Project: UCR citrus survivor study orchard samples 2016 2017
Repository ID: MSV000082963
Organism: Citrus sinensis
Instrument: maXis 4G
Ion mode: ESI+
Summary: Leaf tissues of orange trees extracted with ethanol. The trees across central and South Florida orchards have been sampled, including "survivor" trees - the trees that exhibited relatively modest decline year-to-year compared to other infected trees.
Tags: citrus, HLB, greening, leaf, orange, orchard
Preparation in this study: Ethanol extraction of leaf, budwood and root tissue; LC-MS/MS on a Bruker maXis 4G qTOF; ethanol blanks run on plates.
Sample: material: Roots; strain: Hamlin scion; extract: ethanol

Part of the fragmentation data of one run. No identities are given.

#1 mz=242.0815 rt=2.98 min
peaks <- data.frame(mz_values = c(91.0546, 105.0677, 114.9525, 131.0437, 140.9850, 141.0529, 147.0463, 158.9974, 159.0617, 161.0974, 161.1352, 165.0895, 171.0206, 173.0386, 175.0387, 175.0793, 177.0021, 179.0365, 184.9733, 185.0587, 189.0561, 190.0606, 197.1033, 199.0585, 201.0068, 201.0545, 213.0556, 220.9973, 225.1476, 229.0917, 242.0782),
  intensity_values = c(43, 32, 50, 40, 27, 43, 38, 33, 47, 33, 32, 78, 95, 32, 100, 35, 47, 43, 32, 43, 75, 38, 67, 43, 35, 73, 30, 37, 22, 43, 78))

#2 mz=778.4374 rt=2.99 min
peaks <- data.frame(mz_values = c(121.0477, 171.0936, 175.0374, 179.0341, 207.0670, 209.0821, 212.1389, 237.1304, 245.0804, 261.0589, 297.0488, 297.1662, 309.1870, 310.1903, 320.1966, 334.1984, 369.1171, 389.0765, 408.8526, 492.2743, 497.2861, 573.2009, 598.0797, 653.6667, 683.3208, 691.6402, 695.1695, 735.0639, 737.0613, 740.8647, 750.4401, 760.8267, 775.3260, 776.7409, 776.8456, 778.4337),
  intensity_values = c(3, 2, 7, 2, 8, 2, 3, 3, 4, 3, 3, 2, 3, 3, 2, 2, 4, 3, 3, 3, 3, 3, 3, 2, 3, 2, 3, 3, 2, 3, 7, 3, 2, 2, 3, 100))

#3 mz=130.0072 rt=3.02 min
peaks <- data.frame(mz_values = c(78.9944, 97.0051, 104.0095, 106.9917, 113.9614, 114.9766, 120.0247, 121.9989, 122.0184),
  intensity_values = c(33, 100, 59, 28, 61, 59, 50, 48, 50))

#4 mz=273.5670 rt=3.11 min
peaks <- data.frame(mz_values = c(91.0530, 98.9724, 105.0323, 107.0381, 116.9780, 132.9596, 135.1148, 149.0116, 155.0401, 158.9906, 162.9634, 174.9621, 175.0403, 175.9681, 176.0542, 177.0134, 190.0679, 194.9668, 198.9324, 202.0639, 205.1286, 218.9458, 224.1089, 229.0808, 232.0463, 234.9468, 242.1395, 242.9747, 244.1011, 245.9971, 248.8924, 255.1486, 256.1040, 257.0784, 260.9697, 271.0242),
  intensity_values = c(9, 9, 100, 9, 9, 13, 8, 16, 9, 10, 8, 9, 9, 10, 11, 12, 12, 10, 8, 12, 10, 10, 56, 26, 8, 36, 9, 9, 9, 9, 8, 9, 10, 16, 12, 10))

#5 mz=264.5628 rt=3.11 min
peaks <- data.frame(mz_values = c(95.0479, 98.9739, 105.0328, 106.0350, 112.9880, 116.9823, 131.0020, 140.9848, 149.0130, 150.0158, 158.9950, 159.9986, 173.0128, 177.0076, 178.0099, 180.9985, 184.9787, 191.0211, 192.0257, 195.0212, 196.9987, 201.0032, 202.9834, 209.0296, 219.0188, 220.9988, 224.0683, 224.1063, 225.1081, 226.9888, 237.0292, 241.0897, 244.9994, 247.0064, 262.9734, 263.0074),
  intensity_values = c(5, 18, 100, 15, 9, 9, 4, 4, 7, 3, 19, 3, 16, 27, 4, 5, 9, 18, 4, 5, 3, 3, 5, 4, 25, 10, 4, 99, 18, 4, 7, 3, 11, 7, 5, 23))

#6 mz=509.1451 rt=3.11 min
peaks <- data.frame(mz_values = c(105.0325, 174.0575, 192.0357, 202.0882, 210.0438, 216.1045, 224.1063, 225.1101, 237.0310, 242.1177, 243.1208, 244.0961, 245.0636, 245.1020, 262.0509, 264.0991, 280.0687, 289.0529, 298.0737, 299.0800, 316.0838, 334.0935, 340.0860, 354.0890, 358.1030, 408.1435, 426.1528, 427.1554, 442.1168, 460.1283, 461.1301, 468.1623, 469.1665, 484.1247, 502.1371, 503.1405),
  intensity_values = c(34, 4, 5, 4, 4, 4, 100, 26, 8, 69, 11, 32, 8, 7, 4, 31, 6, 14, 15, 3, 8, 3, 6, 6, 4, 4, 40, 7, 13, 32, 7, 92, 11, 15, 27, 10))

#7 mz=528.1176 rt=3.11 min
peaks <- data.frame(mz_values = c(146.9934, 175.0296, 177.0091, 192.0304, 207.0613, 210.0421, 219.0126, 224.1079, 228.0794, 237.0253, 279.1251, 280.0673, 283.0580, 292.2429, 298.0754, 299.0779, 316.0847, 317.0947, 322.0766, 336.0831, 354.0905, 358.1025, 364.0904, 423.1223, 442.1205, 460.1289, 461.1317, 463.1254, 473.2272, 484.1277, 485.1221, 486.3260, 502.1382, 503.1450, 506.1160, 528.1182),
  intensity_values = c(7, 8, 8, 7, 11, 26, 15, 10, 7, 26, 11, 11, 6, 6, 48, 6, 26, 9, 10, 11, 9, 18, 7, 6, 32, 91, 25, 8, 11, 68, 9, 8, 100, 12, 17, 49))

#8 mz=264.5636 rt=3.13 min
peaks <- data.frame(mz_values = c(84.9622, 95.0480, 98.9746, 105.0329, 106.0362, 116.9851, 134.9995, 148.0530, 158.9973, 159.9974, 173.0093, 176.0352, 176.7889, 177.0030, 177.9811, 178.0044, 180.9960, 191.0229, 194.0379, 195.0143, 202.9846, 209.0469, 219.0179, 220.9939, 224.0047, 224.0490, 224.1075, 224.1470, 225.1068, 237.0256, 241.0599, 244.9979, 246.0030, 246.1565, 250.0604, 263.0061),
  intensity_values = c(4, 5, 18, 100, 3, 10, 6, 5, 21, 3, 6, 5, 3, 13, 3, 3, 3, 21, 3, 4, 15, 4, 15, 6, 3, 3, 45, 3, 16, 6, 3, 18, 2, 3, 3, 15))

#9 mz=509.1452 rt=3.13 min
peaks <- data.frame(mz_values = c(105.0331, 192.0322, 203.0498, 210.0479, 219.0160, 224.1067, 225.1113, 226.0871, 237.0198, 242.1168, 243.1217, 244.0977, 245.0623, 245.0960, 264.0986, 265.1048, 280.0640, 281.0747, 289.0550, 298.0744, 308.1575, 316.0834, 322.0772, 334.1011, 344.1931, 426.1529, 427.1465, 442.1213, 460.1281, 468.1650, 469.1681, 484.1328, 485.1356, 490.1765, 502.1329, 503.1489),
  intensity_values = c(39, 5, 7, 5, 5, 100, 22, 5, 6, 75, 5, 44, 11, 6, 50, 15, 10, 5, 26, 10, 5, 7, 8, 7, 7, 40, 5, 5, 24, 82, 21, 29, 7, 8, 24, 8))

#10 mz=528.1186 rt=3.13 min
peaks <- data.frame(mz_values = c(137.1013, 192.0331, 219.0105, 228.0538, 237.0271, 239.0648, 261.1109, 262.0552, 263.0457, 269.0743, 279.1236, 280.0645, 281.0801, 282.0787, 283.1788, 298.0751, 299.0766, 300.0803, 316.0880, 345.0885, 354.0909, 358.0992, 372.0777, 382.0898, 405.0939, 442.1152, 460.1238, 484.1426, 485.1244, 486.1263, 502.1383, 503.1483, 506.1313, 507.2137, 525.2380, 528.1240),
  intensity_values = c(11, 24, 12, 20, 11, 12, 23, 15, 10, 12, 11, 23, 14, 20, 10, 29, 15, 10, 21, 9, 11, 41, 10, 10, 12, 31, 81, 23, 23, 14, 100, 16, 11, 10, 11, 58))

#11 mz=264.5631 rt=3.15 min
peaks <- data.frame(mz_values = c(98.9797, 105.0310, 105.0671, 107.0420, 109.1039, 115.0073, 131.0020, 134.9962, 151.0300, 158.9847, 161.1344, 173.0024, 177.0086, 177.9836, 186.0296, 191.0200, 198.9576, 202.9860, 203.0712, 203.9863, 204.0714, 214.0422, 222.1934, 224.1094, 226.0598, 229.0798, 234.9603, 237.0367, 240.8936, 241.0579, 242.0954, 245.0738, 247.2345, 250.0913, 255.0489, 262.9708),
  intensity_values = c(12, 100, 13, 10, 18, 8, 7, 13, 11, 14, 9, 17, 30, 10, 9, 44, 16, 19, 18, 9, 8, 12, 8, 49, 15, 18, 9, 8, 8, 9, 8, 30, 8, 10, 14, 10))

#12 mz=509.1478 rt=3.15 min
peaks <- data.frame(mz_values = c(105.0349, 175.0414, 203.0681, 207.0645, 222.0600, 224.1005, 229.0851, 230.0842, 244.0970, 245.0641, 247.0940, 254.2067, 255.1273, 264.0647, 265.0852, 267.0653, 273.0504, 281.0801, 289.0036, 289.0518, 308.1553, 321.0579, 336.0783, 359.2066, 400.3254, 426.1544, 427.1704, 431.2876, 439.2460, 449.1476, 461.0569, 468.1720, 469.1700, 479.1708, 491.2365, 506.1290),
  intensity_values = c(11, 17, 14, 23, 11, 12, 32, 10, 35, 25, 39, 10, 10, 10, 17, 12, 12, 16, 20, 100, 10, 10, 16, 11, 12, 24, 11, 14, 11, 10, 10, 56, 20, 16, 10, 12))

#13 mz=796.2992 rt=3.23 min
peaks <- data.frame(mz_values = c(105.0321, 127.0393, 145.0505, 159.1161, 175.0406, 184.1101, 191.0337, 203.0743, 203.1851, 215.1301, 224.1068, 225.1100, 233.0867, 242.1173, 243.1235, 271.0788, 319.1866, 415.1319, 448.1391, 451.1343, 569.2525, 615.1689, 639.3331, 656.2436, 657.2339, 674.2610, 687.1877, 692.2525, 693.2439, 694.7816, 718.5022, 776.7141, 790.0514, 793.3463, 794.2153, 796.3082),
  intensity_values = c(9, 9, 10, 3, 2, 2, 2, 2, 2, 2, 100, 16, 2, 55, 3, 3, 2, 4, 2, 4, 2, 2, 3, 6, 3, 3, 3, 13, 4, 2, 2, 2, 3, 4, 2, 12))

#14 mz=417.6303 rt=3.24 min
peaks <- data.frame(mz_values = c(81.0334, 83.9171, 105.0314, 124.9913, 127.0428, 175.0734, 182.0400, 188.0342, 203.0188, 207.0512, 209.0331, 219.0167, 224.1049, 231.0498, 254.0489, 257.2957, 263.0733, 266.1514, 282.0477, 285.0289, 300.0765, 307.0439, 314.1618, 315.0466, 325.0707, 345.0237, 346.0657, 351.1138, 366.1064, 367.1140, 375.1113, 376.0876, 391.9085, 402.0424, 409.6650, 409.6952),
  intensity_values = c(16, 27, 34, 20, 16, 14, 20, 18, 18, 16, 21, 25, 41, 25, 16, 20, 17, 29, 18, 17, 16, 18, 17, 20, 16, 19, 14, 23, 100, 19, 72, 20, 20, 16, 26, 19))

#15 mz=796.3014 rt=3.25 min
peaks <- data.frame(mz_values = c(105.0341, 122.0295, 127.0393, 145.0487, 152.0609, 159.1165, 177.0506, 192.1058, 193.0464, 205.0665, 207.0685, 209.0812, 224.1058, 225.1069, 237.1197, 242.1153, 243.1193, 245.1254, 281.0818, 475.7594, 484.3650, 530.5280, 537.2885, 544.8178, 574.2892, 583.1426, 656.2335, 692.2502, 693.2697, 697.4276, 775.2279, 777.2875, 783.3472, 793.2554, 794.2736, 796.3026),
  intensity_values = c(9, 5, 10, 8, 7, 9, 5, 5, 4, 6, 6, 5, 100, 7, 6, 37, 11, 7, 7, 5, 5, 6, 7, 6, 5, 7, 9, 17, 5, 5, 6, 5, 5, 7, 5, 12))

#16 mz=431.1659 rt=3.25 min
peaks <- data.frame(mz_values = c(127.0384, 137.1374, 149.0580, 155.0830, 159.1119, 169.0603, 175.0547, 183.1129, 184.1148, 190.8465, 191.0919, 199.0779, 204.0678, 207.0659, 215.0345, 224.0950, 225.1245, 226.0840, 237.0306, 242.1104, 245.0892, 252.1071, 267.0886, 277.0929, 340.1410, 361.1052, 373.1055, 383.1289, 385.1475, 391.1053, 399.0529, 402.1435, 402.3260, 412.1631, 425.1270, 431.1605),
  intensity_values = c(3, 3, 3, 3, 4, 3, 4, 100, 20, 3, 4, 3, 4, 3, 4, 6, 4, 3, 6, 3, 4, 5, 3, 4, 4, 5, 3, 4, 7, 4, 6, 4, 4, 4, 4, 14))

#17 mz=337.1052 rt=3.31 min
peaks <- data.frame(mz_values = c(91.0367, 121.0256, 155.0623, 159.1149, 189.0025, 193.0946, 194.0558, 211.1058, 229.0069, 232.1036, 235.1086, 236.1059, 237.9049, 241.0975, 242.1036, 243.0814, 243.1141, 249.1095, 250.1023, 255.1081, 259.1180, 263.0738, 264.1052, 271.1116, 273.1092, 284.1417, 287.1797, 290.1096, 291.0233, 294.1167, 294.9147, 304.0156, 315.1375, 318.9576, 321.0622, 337.1024),
  intensity_values = c(7, 7, 7, 7, 8, 10, 7, 6, 7, 7, 9, 12, 7, 14, 9, 10, 6, 6, 10, 6, 16, 8, 23, 6, 10, 7, 7, 6, 6, 7, 8, 6, 7, 9, 6, 100))

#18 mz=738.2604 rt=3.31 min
peaks <- data.frame(mz_values = c(83.0229, 105.0309, 145.0537, 159.1172, 191.0719, 197.0983, 199.0949, 217.0420, 224.0662, 224.1065, 225.1116, 242.1181, 242.1924, 243.1163, 247.1763, 342.1678, 353.1340, 355.1216, 374.1367, 408.0484, 437.1985, 452.1364, 513.1686, 531.3219, 552.1808, 553.9709, 557.6043, 583.1732, 589.3618, 592.6044, 622.1905, 634.1989, 644.7265, 665.6457, 683.2232, 692.2770),
  intensity_values = c(2, 11, 6, 3, 2, 2, 3, 2, 5, 100, 13, 45, 3, 9, 3, 3, 3, 3, 3, 3, 3, 4, 3, 4, 3, 3, 3, 3, 3, 2, 3, 4, 3, 3, 3, 3))

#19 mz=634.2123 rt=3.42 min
peaks <- data.frame(mz_values = c(105.0327, 121.0820, 127.0409, 128.0412, 145.0492, 171.0408, 179.0687, 193.9992, 203.0735, 207.0641, 224.1059, 229.0849, 231.0477, 242.0816, 242.1158, 244.1157, 249.0713, 301.0248, 318.0953, 345.1161, 367.2384, 375.0853, 385.2058, 432.0606, 447.0579, 458.1487, 465.0709, 480.1846, 483.8065, 515.1625, 541.4213, 548.0547, 626.8307, 631.1916, 631.2601, 631.3358),
  intensity_values = c(22, 9, 8, 13, 10, 9, 11, 9, 10, 14, 100, 18, 14, 8, 27, 9, 10, 8, 10, 8, 11, 15, 8, 9, 11, 9, 10, 8, 9, 9, 8, 9, 9, 9, 17, 9))

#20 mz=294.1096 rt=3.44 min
peaks <- data.frame(mz_values = c(87.0431, 91.0514, 131.0005, 134.0550, 140.9210, 143.0847, 161.1316, 179.0170, 183.0624, 202.0835, 202.9566, 203.1705, 204.0906, 222.0782, 226.0915, 248.1116, 251.0725, 258.1033, 258.9137, 260.0610, 262.9142, 267.0582, 270.9229, 271.0707, 272.9171, 273.1063, 274.1442, 275.1423, 276.9966, 277.1295, 278.1790, 279.2496, 294.1122),
  intensity_values = c(5, 5, 5, 5, 8, 4, 5, 8, 3, 10, 4, 5, 4, 7, 8, 4, 5, 6, 7, 7, 5, 8, 6, 8, 4, 6, 8, 2, 5, 9, 3, 3, 100))

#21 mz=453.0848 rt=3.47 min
peaks <- data.frame(mz_values = c(175.0388, 187.0371, 203.0696, 204.0723, 245.0799, 246.0856, 259.0398, 453.0887),
  intensity_values = c(6, 8, 100, 10, 35, 7, 2, 4))

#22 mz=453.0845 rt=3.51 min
peaks <- data.frame(mz_values = c(149.0594, 174.8021, 187.0484, 200.1543, 200.9270, 203.0703, 204.0720, 205.0769, 208.1233, 229.0835, 230.0396, 241.0654, 245.0809, 247.1381, 259.0464, 273.0638, 275.0916, 284.2165, 287.9868, 288.0848, 289.0910, 290.0962, 302.8445, 334.8692, 345.8856, 354.6544, 357.2138, 366.8665, 367.0961, 411.0124, 414.8493, 423.1302, 425.9884, 428.9944, 450.1371, 451.1494),
  intensity_values = c(5, 6, 4, 4, 4, 100, 14, 6, 4, 6, 6, 4, 29, 4, 4, 10, 5, 5, 4, 47, 21, 4, 4, 4, 4, 5, 4, 4, 5, 5, 5, 4, 5, 6, 12, 8))

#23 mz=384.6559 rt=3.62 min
peaks <- data.frame(mz_values = c(105.0327, 107.0432, 136.0799, 169.0231, 172.0058, 185.0011, 189.1299, 192.0597, 201.0572, 209.9594, 217.0643, 220.0164, 229.0858, 247.0744, 253.1756, 257.0984, 280.0996, 283.1996, 303.1145, 304.1186, 305.0293, 317.0832, 320.1401, 326.1373, 335.0510, 336.1030, 340.6786, 345.9489, 359.1801, 360.6581, 363.1476, 363.6518, 376.1032, 376.1417, 383.1261, 384.6574),
  intensity_values = c(5, 4, 6, 5, 5, 4, 5, 5, 5, 5, 5, 5, 5, 6, 6, 5, 5, 4, 5, 7, 6, 6, 5, 8, 5, 5, 7, 6, 6, 6, 12, 9, 5, 13, 5, 100))

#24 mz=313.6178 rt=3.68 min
peaks <- data.frame(mz_values = c(98.9734, 145.0998, 149.0589, 155.0877, 157.1035, 159.1152, 168.0903, 169.1045, 170.0456, 183.1190, 187.0600, 189.0254, 195.0674, 198.0966, 199.1080, 199.1426, 212.0790, 217.0890, 220.0963, 227.0919, 229.1019, 231.0896, 232.0923, 233.0900, 235.0960, 236.1074, 241.0957, 250.1008, 254.0884, 259.1087, 263.0934, 271.0561, 275.0885, 277.1201, 279.1041, 301.1243),
  intensity_values = c(20, 14, 100, 20, 24, 20, 14, 30, 14, 31, 14, 14, 15, 18, 17, 23, 17, 14, 14, 21, 70, 39, 16, 14, 14, 22, 26, 20, 24, 38, 45, 17, 15, 15, 21, 14))

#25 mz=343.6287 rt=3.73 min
peaks <- data.frame(mz_values = c(98.9753, 105.0350, 116.9845, 128.0655, 134.9948, 195.0116, 202.0784, 207.0999, 208.0738, 209.1323, 211.1484, 216.1098, 220.0922, 220.1319, 223.0025, 229.0971, 232.0969, 237.1094, 238.1034, 242.0888, 245.0979, 250.1011, 259.1075, 262.1154, 263.0889, 268.1222, 271.1171, 272.0995, 273.0971, 280.1161, 289.1196, 299.0869, 302.1084, 308.1645, 317.2245, 339.2273),
  intensity_values = c(49, 18, 36, 17, 23, 22, 17, 32, 43, 22, 19, 35, 17, 18, 17, 39, 23, 24, 56, 24, 19, 47, 100, 22, 20, 25, 35, 28, 19, 42, 56, 19, 22, 23, 19, 26))

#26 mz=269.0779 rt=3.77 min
peaks <- data.frame(mz_values = c(79.0514, 99.0862, 105.0584, 120.0803, 123.0782, 127.0696, 160.1266, 161.1355, 213.1123, 216.9696, 233.1524, 246.0104, 258.1011, 263.9670, 269.0789),
  intensity_values = c(4, 9, 7, 5, 5, 5, 5, 6, 5, 10, 6, 4, 4, 4, 100))

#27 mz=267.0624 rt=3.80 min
peaks <- data.frame(mz_values = c(120.0811, 126.0224, 127.0307, 134.0678, 149.0888, 152.9567, 154.0645, 179.0385, 199.0936, 206.0597, 216.0597, 216.9526, 234.0417, 249.1152, 250.1223, 267.0617),
  intensity_values = c(7, 5, 10, 6, 11, 8, 6, 11, 6, 9, 6, 9, 8, 8, 5, 100))

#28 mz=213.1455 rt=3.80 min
peaks <- data.frame(mz_values = c(79.0523, 81.0339, 83.0476, 84.9608, 125.9834, 143.9956, 158.0257, 162.0069, 163.0070, 168.0105, 169.0315, 171.0911, 172.9669, 175.0197, 177.0163, 177.0712, 178.0289, 180.0231, 193.9392, 195.0470, 200.0798, 213.1457),
  intensity_values = c(3, 4, 3, 7, 7, 6, 6, 8, 5, 4, 8, 4, 5, 6, 5, 4, 6, 11, 3, 3, 6, 100))

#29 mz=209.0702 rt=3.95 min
peaks <- data.frame(mz_values = c(84.9601, 97.9879, 106.0360, 113.9646, 115.9646, 116.0007, 139.0131, 141.0671, 142.9856, 143.9963, 149.0589, 151.1154, 155.0890, 158.0154, 159.0424, 161.9778, 162.0107, 163.0473, 166.9833, 174.9808, 180.0166, 184.9670, 185.0392, 185.0945, 186.9303, 187.1175, 188.0618, 189.0251, 197.1961, 198.0626, 200.0023, 200.1658, 201.0498, 202.9794, 203.0641, 209.0703),
  intensity_values = c(31, 35, 18, 15, 19, 18, 15, 13, 15, 55, 23, 15, 13, 13, 23, 15, 45, 18, 13, 13, 19, 100, 18, 13, 23, 20, 25, 14, 15, 27, 13, 27, 15, 42, 18, 73))

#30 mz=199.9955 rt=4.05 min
peaks <- data.frame(mz_values = c(106.9915, 115.0728, 116.9337, 125.0047, 140.9571, 158.9667, 159.9633, 160.0308, 161.0104, 176.0135, 176.0424, 176.9697, 179.0199, 181.9864, 184.9516, 185.0493, 185.2059, 186.0545, 194.9945, 196.9944, 199.9979),
  intensity_values = c(10, 11, 9, 9, 8, 9, 16, 11, 6, 23, 13, 16, 5, 29, 18, 11, 13, 16, 23, 13, 100))

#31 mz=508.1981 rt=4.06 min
peaks <- data.frame(mz_values = c(77.0352, 95.0502, 105.0325, 106.0207, 121.0641, 122.0587, 138.0915, 139.0903, 171.0567, 228.0931, 231.0656, 243.1003, 266.9586, 281.0764, 284.0821, 284.1649, 299.0843, 304.9466, 353.1023, 355.1970, 371.1205, 372.1061, 374.1248, 375.1767, 377.6880, 394.1095, 419.1201, 423.4408, 427.1761, 442.8153, 451.4662, 461.1621, 473.2721, 490.1832, 493.2700, 508.1938),
  intensity_values = c(7, 11, 100, 7, 44, 18, 49, 14, 9, 7, 16, 7, 8, 14, 7, 7, 8, 7, 7, 7, 22, 9, 7, 7, 7, 8, 7, 8, 15, 7, 10, 7, 7, 8, 15, 100))

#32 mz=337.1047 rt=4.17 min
peaks <- data.frame(mz_values = c(84.0563, 117.0718, 147.0509, 159.1219, 161.1315, 171.1179, 179.1476, 196.0816, 201.1643, 202.1344, 202.1591, 204.1179, 211.0620, 218.0862, 219.1737, 229.0796, 237.1903, 249.1149, 251.0964, 253.1198, 258.1386, 259.1039, 267.1207, 273.1160, 276.0815, 276.1179, 278.9411, 279.1359, 292.8788, 294.9097, 296.1744, 309.8906, 316.9293, 335.1874, 335.2257, 337.1026),
  intensity_values = c(3, 4, 5, 8, 9, 4, 9, 4, 6, 3, 5, 4, 5, 5, 14, 3, 10, 4, 5, 4, 3, 3, 7, 5, 3, 6, 6, 5, 5, 4, 3, 3, 4, 6, 5, 100))

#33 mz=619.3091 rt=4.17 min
peaks <- data.frame(mz_values = c(95.0843, 131.0495, 134.0959, 147.0849, 150.0249, 165.0585, 199.1084, 207.0635, 229.0876, 264.1405, 265.1447, 270.9792, 282.1501, 346.3513, 350.1505, 379.1987, 379.2324, 420.8199, 437.2715, 443.3481, 455.2918, 456.2809, 476.1550, 497.2903, 499.2646, 515.2953, 540.0022, 542.2690, 559.2845, 560.2874, 588.7054, 601.3136, 617.1139, 617.1924, 617.3093, 619.3081),
  intensity_values = c(4, 18, 5, 8, 5, 4, 4, 7, 5, 14, 5, 4, 22, 4, 5, 5, 6, 4, 5, 4, 7, 5, 4, 4, 9, 4, 5, 4, 20, 10, 5, 7, 5, 5, 4, 100))

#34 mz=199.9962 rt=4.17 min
peaks <- data.frame(mz_values = c(106.9913, 134.9461, 138.9604, 140.9606, 148.0208, 158.0061, 158.9669, 159.9433, 174.9625, 175.9714, 176.0117, 176.9774, 177.9802, 181.1622, 181.9879, 188.9774, 192.9834, 194.9902, 195.0503, 196.9068, 197.1040, 199.9986),
  intensity_values = c(14, 11, 13, 10, 13, 24, 16, 9, 6, 19, 17, 74, 8, 12, 12, 12, 12, 21, 10, 7, 8, 100))

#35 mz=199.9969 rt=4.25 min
peaks <- data.frame(mz_values = c(74.9160, 116.0033, 140.9570, 156.9727, 158.0030, 158.9674, 158.9996, 159.0783, 159.9775, 161.0387, 168.0429, 174.9742, 175.9806, 176.0121, 176.0454, 176.9776, 178.9910, 196.9745, 199.9976),
  intensity_values = c(14, 14, 10, 8, 16, 9, 12, 13, 13, 12, 19, 12, 13, 33, 22, 35, 7, 7, 100))

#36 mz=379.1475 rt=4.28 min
peaks <- data.frame(mz_values = c(82.0680, 95.0136, 98.9745, 116.9843, 154.0791, 156.0918, 157.1024, 158.9964, 169.0995, 171.1183, 177.0088, 177.0346, 195.0206, 195.0790, 213.1027, 219.0163, 233.1223, 236.1166, 241.9585, 243.1089, 251.0926, 269.1565, 277.1789, 294.1276, 303.1302, 307.1217, 308.0985, 313.1415, 316.1239, 317.1281, 325.1275, 325.2151, 338.1204, 347.1279, 348.1267, 348.2897),
  intensity_values = c(7, 7, 24, 9, 9, 8, 10, 35, 7, 8, 50, 8, 18, 8, 8, 8, 9, 9, 7, 8, 7, 8, 13, 17, 12, 48, 11, 10, 62, 12, 42, 16, 21, 100, 9, 10))

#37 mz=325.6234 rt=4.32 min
peaks <- data.frame(mz_values = c(95.0117, 97.9856, 110.9806, 157.0599, 166.0862, 173.0552, 191.0939, 193.0627, 201.0670, 215.0812, 216.0923, 221.0847, 225.0746, 228.0929, 229.0968, 234.0883, 236.0921, 238.0777, 239.0808, 243.0622, 245.0402, 247.0919, 250.0900, 251.0933, 271.1028, 273.0891, 280.9656, 282.0099, 282.0962, 283.1071, 284.0883, 291.0511, 291.1003, 297.1160, 303.1063, 314.1158),
  intensity_values = c(15, 14, 17, 13, 15, 13, 14, 17, 15, 34, 18, 21, 18, 12, 27, 12, 15, 18, 23, 17, 13, 15, 20, 29, 18, 15, 13, 13, 53, 17, 15, 15, 100, 18, 43, 22))

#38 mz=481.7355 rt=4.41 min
peaks <- data.frame(mz_values = c(123.0429, 123.0761, 149.1056, 174.9378, 191.1070, 216.9751, 231.1044, 237.1142, 248.1353, 251.0741, 261.0925, 269.0685, 273.0948, 277.1284, 281.0907, 313.1433, 324.0880, 354.6530, 362.0851, 369.1836, 371.0799, 375.2048, 398.4649, 404.1544, 419.2198, 431.2246, 436.7253, 438.7108, 444.7704, 465.3038, 466.7394, 467.7366, 468.2434, 472.7398, 473.2270, 481.7370),
  intensity_values = c(4, 4, 4, 3, 4, 4, 4, 4, 3, 11, 5, 5, 4, 4, 4, 4, 3, 3, 4, 6, 4, 4, 4, 4, 4, 5, 4, 4, 4, 4, 8, 5, 5, 6, 4, 100))

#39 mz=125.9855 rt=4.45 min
peaks <- data.frame(mz_values = c(78.9856, 83.0821, 84.0558, 84.9594, 102.9719, 108.0498),
  intensity_values = c(8, 9, 7, 100, 25, 13))

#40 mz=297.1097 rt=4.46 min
peaks <- data.frame(mz_values = c(84.9557, 109.0627, 121.0611, 175.1140, 193.1434, 194.0888, 195.0688, 195.1321, 201.0571, 214.0124, 221.0508, 226.1039, 237.0052, 238.1150, 256.1663, 257.0022, 257.1042, 266.9498, 276.9346, 280.0226, 289.9013, 290.0813, 295.0880, 295.2202, 297.1121),
  intensity_values = c(5, 5, 3, 5, 3, 7, 5, 3, 10, 3, 4, 5, 3, 7, 6, 5, 3, 3, 3, 5, 5, 3, 2, 5, 100))
